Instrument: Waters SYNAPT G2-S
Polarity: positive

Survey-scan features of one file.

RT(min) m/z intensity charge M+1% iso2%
7.51 141.069 2.0e2 - - -
7.58 537.300 1.0e3 - - -
7.58 405.221 6.5e2 - - -
7.58 497.267 5.6e2 - - -
7.58 233.152 5.6e2 - - -
7.64 449.248 1.6e3 1 30 -
7.64 337.248 2.5e2 - - -
7.70 257.135 4.9e2 - - -
7.70 289.124 1.7e2 - - -
7.78 292.223 5.2e2 - - -
7.78 345.204 4.7e2 - - -
7.78 429.235 2.7e2 - - -
7.78 133.931 2.3e2 - - -
7.78 201.956 1.9e2 - - -
7.83 336.250 8.5e2 - - -
7.83 293.171 6.2e2 - - -
7.83 144.982 4.5e2 - - -
7.83 287.100 4.2e2 - - -
7.91 259.166 7.6e2 - - -
7.91 215.888 3.7e2 - - -
7.91 321.240 2.0e2 - - -
7.97 215.126 6.4e2 - - -
7.97 143.981 4.3e2 - - -
7.97 101.964 3.2e2 - - -
7.97 100.014 2.2e2 - - -
7.97 349.182 1.7e2 - - -
7.97 441.294 1.7e2 - - -
7.97 140.961 1.6e2 - - -
7.97 217.884 1.5e2 - - -
8.05 239.161 1.4e3 - - -
8.05 285.203 8.3e2 - - -
8.05 280.093 3.9e2 - - -
8.05 186.185 3.0e2 - - -
8.05 125.070 2.5e2 - - -
8.05 118.974 1.4e2 - - -
8.11 307.187 1.8e3 - - -
8.11 253.140 9.6e2 - - -
8.11 102.954 4.9e2 - - -
8.11 140.996 4.3e2 - - -
8.11 331.210 2.8e2 - - -
8.11 405.170 2.5e2 - - -
8.11 114.981 2.2e2 - - -
8.11 195.089 2.1e2 - - -
8.16 117.959 9.8e2 - - -
8.16 351.214 5.9e2 - - -
8.16 339.250 5.4e2 - - -
8.16 133.975 4.3e2 - - -
8.16 229.068 2.9e2 - - -
8.16 167.986 2.3e2 - - -
8.16 145.980 1.9e2 - - -
8.16 119.957 1.8e2 - - -
8.24 249.182 7.9e2 - - -
8.24 181.070 3.1e2 - - -
8.24 218.108 3.1e2 - - -
8.30 132.055 4.5e2 - - -
8.30 182.962 3.1e2 - - -
8.30 157.083 2.3e2 - - -
8.30 116.961 1.9e2 - - -
8.30 621.270 1.6e2 - - -
8.38 436.343 8.4e2 1 27 -
8.38 321.202 3.7e2 - - -
8.38 137.964 3.2e2 - - -
8.38 112.967 3.2e2 - - -
8.38 166.099 2.5e2 - - -
8.43 385.176 7.5e2 - - -
8.43 100.510 7.3e2 - - -
8.43 768.942 5.9e2 - - -
8.43 235.204 5.8e2 - - -
8.43 148.086 4.0e2 - - -
8.43 347.128 2.9e2 - - -
8.43 152.118 1.5e2 - - -
8.51 658.380 9.3e2 - - -
8.51 161.094 3.9e2 - - -
8.51 193.132 2.6e2 - - -
8.57 263.197 1.1e3 - - -
8.57 293.207 5.4e2 - - -
8.57 245.099 4.0e2 - - -
8.57 280.098 2.0e2 - - -
8.63 116.973 3.4e2 - - -
8.71 124.964 1.8e3 - - -
8.71 313.233 1.7e3 - - -
8.71 143.959 1.1e3 - - -
8.71 126.960 7.9e2 - - -
8.71 165.991 5.4e2 - - -
8.71 105.033 4.1e2 - - -
8.77 149.023 1.5e3 - - -
8.77 279.192 1.4e3 - - -
8.77 269.207 1.1e3 - - -
8.77 638.379 6.8e2 - - -
8.77 399.247 5.0e2 - - -
8.85 527.292 1.5e3 - - -
8.85 277.213 8.9e2 - - -
8.85 571.657 7.9e2 - - -
8.85 311.125 4.2e2 - - -
8.85 349.232 4.2e2 - - -
8.85 311.199 3.8e2 - - -
8.85 319.223 3.8e2 - - -
8.90 537.300 1.6e3 - - -
8.90 552.329 1.3e3 - - -
8.90 134.068 3.1e2 - - -
8.98 734.437 3.7e2 - - -
9.04 133.063 1.4e3 - - -
9.04 668.398 9.2e2 - - -
9.04 712.425 7.6e2 - - -
9.10 291.229 1.5e3 - - -
9.10 181.072 4.1e2 - - -
9.18 619.434 1.4e3 - - -
9.18 343.221 4.5e2 - - -
9.18 118.065 4.3e2 - - -
9.24 236.167 5.5e2 - - -
9.24 315.227 5.4e2 - - -
9.32 305.245 1.5e3 - - -
9.32 174.089 7.9e2 - - -
9.32 307.222 5.7e2 - - -
9.32 164.929 3.4e2 - - -
9.38 443.332 1.8e3 - - -
9.38 677.476 1.6e3 - - -
9.38 535.321 1.6e3 - - -
9.38 561.394 1.1e3 - - -
9.38 487.358 1.1e3 - - -
9.38 305.243 9.3e2 - - -
9.38 589.425 6.2e2 - - -
9.38 663.448 4.2e2 - - -
9.38 317.207 3.6e2 - - -
9.38 291.157 1.9e2 - - -
9.46 622.468 7.6e2 - - -
9.46 271.152 5.9e2 - - -
9.46 269.208 4.4e2 - - -
9.46 201.111 4.3e2 - - -
9.46 497.392 4.3e2 - - -
9.46 362.301 4.3e2 - - -
9.46 413.230 4.2e2 - - -
9.46 402.356 4.1e2 - - -
9.46 235.205 3.3e2 - - -
9.46 180.113 3.0e2 - - -
9.46 133.076 2.8e2 - - -
9.46 663.466 2.3e2 - - -
9.52 389.204 1.1e3 - - -
9.52 501.373 9.5e2 - - -
9.52 351.249 9.4e2 - - -
9.52 319.260 8.1e2 - - -
9.52 343.130 8.0e2 - - -
9.52 691.496 7.1e2 - - -
9.52 220.111 6.8e2 - - -
9.52 226.158 5.8e2 - - -
9.52 134.070 5.0e2 - - -
9.52 104.070 4.2e2 - - -
9.52 114.091 3.8e2 - - -
9.52 361.237 3.8e2 - - -
9.52 141.066 3.5e2 - - -
9.52 338.106 2.4e2 - - -
9.52 207.126 2.4e2 - - -
9.52 172.153 2.3e2 - - -
9.57 371.254 1.7e3 - - -
9.57 114.066 1.0e3 - - -
9.57 207.110 7.8e2 - - -
9.57 236.166 7.2e2 - - -
9.57 421.231 6.7e2 - - -
9.57 293.171 4.8e2 - - -
9.57 166.084 4.0e2 - - -
9.57 362.761 3.2e2 - - -
9.57 149.082 2.9e2 - - -
9.57 310.835 2.6e2 - - -
9.57 709.321 2.0e2 - - -
9.65 575.411 1.6e3 - - -
9.65 327.100 1.3e3 - - -
9.65 187.126 1.2e3 - - -
9.65 640.585 1.1e3 - - -
9.65 241.178 1.0e3 - - -
9.65 185.115 8.8e2 - - -
9.65 345.237 7.8e2 - - -
9.65 350.253 4.8e2 - - -
9.65 379.113 4.6e2 - - -
9.65 391.278 4.5e2 - - -
9.65 152.022 4.1e2 - - -
9.65 343.072 4.1e2 - - -
9.65 556.767 4.0e2 - - -
9.65 533.217 3.8e2 - - -
9.65 611.180 3.4e2 - - -
9.65 488.361 3.4e2 - - -
9.71 536.162 1.8e3 - - -
9.71 200.862 1.7e3 - - -
9.71 199.180 1.1e3 - - -
9.71 793.561 7.5e2 - - -
9.71 336.837 6.6e2 - - -
9.71 251.125 4.1e2 - - -
9.71 339.250 4.1e2 - - -
9.71 333.333 3.7e2 - - -
9.71 158.153 3.5e2 - - -
9.71 329.155 2.9e2 - - -
9.71 326.807 2.7e2 - - -
9.71 204.121 2.1e2 - - -
9.79 522.594 1.1e3 - - -
9.79 427.302 1.1e3 - - -
9.79 252.877 1.0e3 - - -
9.79 325.233 8.7e2 - - -
9.79 595.343 8.3e2 - - -
9.79 138.055 6.4e2 - - -
9.79 258.821 4.9e2 - - -
9.79 650.844 4.5e2 - - -
9.79 185.889 4.3e2 - - -
9.79 369.259 4.2e2 - - -
9.79 388.850 4.1e2 - - -
9.79 333.150 3.9e2 - - -
9.79 359.104 3.8e2 - - -
9.79 231.084 3.1e2 - - -
9.79 194.129 3.1e2 - - -
9.79 273.133 2.9e2 - - -
9.79 149.023 2.7e2 - - -
9.79 124.076 2.2e2 - - -
9.85 171.149 1.6e3 - - -
9.85 360.242 1.2e3 - - -
9.85 383.274 1.1e3 - - -
9.85 609.356 1.1e3 - - -
9.85 216.836 8.9e2 - - -
9.85 353.265 8.6e2 - - -
9.85 303.105 6.1e2 - - -
9.85 284.813 5.6e2 - - -
9.85 302.078 4.9e2 - - -
9.85 471.328 4.4e2 - - -
9.85 153.066 4.0e2 - - -
9.85 399.249 3.8e2 - - -
9.85 362.151 3.6e2 - - -
9.85 456.837 3.1e2 - - -
9.85 451.298 2.9e2 - - -
9.85 225.109 2.9e2 - - -
9.93 224.029 8.8e2 - - -
9.93 462.857 7.7e2 - - -
9.93 437.295 7.1e2 - - -
9.93 352.809 6.3e2 - - -
9.93 388.392 4.4e2 - - -
9.93 684.200 4.3e2 - - -
9.93 153.114 4.3e2 - - -
9.93 398.240 4.0e2 - - -
9.93 284.330 3.7e2 - - -
9.99 268.849 9.1e2 - - -
9.99 705.128 4.2e2 - - -
9.99 577.243 2.9e2 - - -
10.05 540.797 4.4e2 - - -
10.05 404.823 4.4e2 - - -
10.05 608.782 4.3e2 - - -
10.05 137.071 4.1e2 - - -
10.05 136.048 3.9e2 - - -
10.05 329.192 3.4e2 - - -
10.05 174.090 3.1e2 - - -
10.05 465.171 3.0e2 - - -
10.05 191.128 3.0e2 - - -
10.05 556.858 2.6e2 - - -
10.05 299.146 2.5e2 - - -
10.05 261.146 2.4e2 - - -
10.05 155.155 2.2e2 - - -
10.05 323.162 2.2e2 - - -
10.12 249.183 1.9e3 - - -
10.12 261.109 1.7e3 - - -
10.12 465.316 1.2e3 - - -
10.12 250.178 8.8e2 - - -
10.12 761.569 8.0e2 - - -
10.12 745.590 7.8e2 - - -
10.12 176.118 7.5e2 - - -
10.12 245.136 5.4e2 - - -
10.12 313.160 4.1e2 - - -
10.12 309.203 3.5e2 - - -
10.12 343.171 3.1e2 - - -
10.12 166.084 2.9e2 - - -
10.12 195.111 2.7e2 - - -
10.12 174.102 2.6e2 - - -
10.12 259.151 2.4e2 - - -
10.18 284.822 5.7e2 - - -
10.18 239.086 4.3e2 - - -
10.26 485.341 6.5e2 - - -
10.26 285.202 6.0e2 - - -
10.26 385.233 5.6e2 - - -
10.26 761.559 5.2e2 - - -
10.26 691.502 4.8e2 - - -
10.26 128.954 2.7e2 - - -
10.26 151.097 2.5e2 - - -
10.32 405.171 8.9e2 - - -
10.32 252.875 8.1e2 - - -
10.32 174.081 7.4e2 - - -
10.32 383.313 7.3e2 - - -
10.32 284.292 7.0e2 - - -
10.32 427.336 6.4e2 - - -
10.32 471.361 5.8e2 - - -
10.32 472.810 5.2e2 - - -
10.32 339.285 4.4e2 - - -
10.32 193.132 4.1e2 - - -
10.32 188.118 2.7e2 - - -
10.32 685.200 2.2e2 - - -
10.40 236.167 8.3e2 - - -
10.40 262.178 4.4e2 - - -
10.40 533.220 2.9e2 - - -
10.40 316.181 2.1e2 - - -
10.46 787.579 5.0e2 - - -
10.46 421.145 4.4e2 - - -
10.46 692.829 3.4e2 - - -
10.46 663.452 3.2e2 - - -
10.46 265.140 3.1e2 - - -
10.46 174.087 3.0e2 - - -
10.46 427.210 3.0e2 - - -
10.46 274.097 3.0e2 - - -
10.46 164.081 2.8e2 - - -
10.51 610.184 5.5e2 - - -
10.51 226.160 5.0e2 - - -
10.51 750.782 4.2e2 - - -
10.51 277.103 4.1e2 - - -
10.51 284.824 3.4e2 - - -
10.51 524.822 3.1e2 - - -
10.51 339.156 2.7e2 - - -
10.51 815.703 2.4e2 - - -
10.51 386.838 2.2e2 - - -
10.59 361.145 1.2e3 1 24 -
10.59 549.411 9.8e2 - - -
10.59 125.090 8.9e2 - - -
10.59 320.862 7.7e2 - - -
10.59 449.197 6.4e2 - - -
10.59 287.145 4.4e2 - - -
10.59 370.870 3.4e2 - - -
10.59 831.677 3.3e2 - - -
10.59 181.109 3.0e2 - - -
10.59 172.095 2.2e2 - - -
10.65 350.253 4.1e2 - - -
10.65 156.080 2.7e2 - - -
10.65 172.111 2.3e2 - - -
10.73 220.110 6.5e2 - - -
10.73 307.187 4.0e2 - - -
10.73 152.022 3.8e2 - - -
10.73 845.690 3.1e2 - - -
10.73 190.913 3.1e2 - - -
10.73 401.140 3.1e2 - - -
10.73 533.215 3.0e2 - - -
10.73 163.123 3.0e2 - - -
10.73 241.177 2.7e2 - - -
10.73 642.817 2.6e2 - - -
10.73 138.091 2.6e2 - - -
10.73 126.092 2.1e2 - - -
10.73 227.954 1.8e2 - - -
10.79 134.096 4.5e2 - - -
10.79 180.112 3.5e2 - - -
10.79 262.113 3.1e2 - - -
10.87 553.376 1.9e3 2 58 -
10.87 315.176 1.2e3 - - -
10.87 318.123 6.3e2 - - -
10.87 285.130 5.5e2 - - -
10.87 359.201 4.1e2 - - -
10.87 166.107 3.4e2 - - -
10.87 556.767 3.1e2 - - -
10.87 299.108 2.8e2 - - -
10.87 361.245 2.6e2 - - -
10.87 808.730 2.2e2 - - -
10.92 377.119 6.8e2 - - -
10.92 136.087 5.4e2 - - -
10.92 360.361 5.0e2 - - -
10.92 259.114 4.9e2 - - -
10.92 702.856 4.8e2 - - -
10.92 280.096 4.2e2 - - -
10.92 640.821 3.9e2 - - -
10.92 258.138 3.5e2 - - -
10.92 231.082 3.2e2 - - -
10.92 282.278 2.9e2 - - -
10.92 153.066 2.2e2 - - -
10.98 245.099 1.3e3 - - -
10.98 164.118 5.7e2 - - -
10.98 274.872 5.3e2 - - -
10.98 634.877 4.8e2 - - -
10.98 149.107 3.6e2 - - -
10.98 350.267 3.4e2 - - -
10.98 429.318 3.2e2 - - -
10.98 184.110 3.2e2 - - -
10.98 214.111 2.9e2 - - -
10.98 100.075 2.9e2 - - -
10.98 152.082 2.6e2 - - -
10.98 817.670 2.4e2 - - -
11.06 338.341 1.5e3 - - -
11.06 216.837 5.0e2 - - -
11.06 190.133 4.4e2 - - -
11.06 194.128 4.1e2 - - -
11.06 155.154 3.0e2 - - -
11.06 168.112 2.5e2 - - -
11.06 831.690 2.4e2 - - -
11.06 313.213 2.4e2 - - -
11.12 579.923 1.0e3 - - -
11.12 350.264 4.9e2 - - -
11.12 828.716 2.8e2 1 75 -
11.12 250.175 2.7e2 - - -
11.12 299.183 2.6e2 - - -
11.12 130.159 2.5e2 - - -
11.12 388.390 2.4e2 - - -
11.12 174.103 1.8e2 - - -
11.20 226.158 6.3e2 - - -
11.20 325.270 5.0e2 - - -
11.20 135.091 4.5e2 - - -
11.20 682.796 4.2e2 - - -
11.20 283.223 4.0e2 - - -
11.20 838.838 3.3e2 - - -
11.20 698.770 3.0e2 - - -
11.20 353.078 3.0e2 - - -
11.20 128.955 2.6e2 - - -
11.20 291.157 2.3e2 - - -
11.20 685.196 2.0e2 - - -
11.20 377.209 1.9e2 - - -
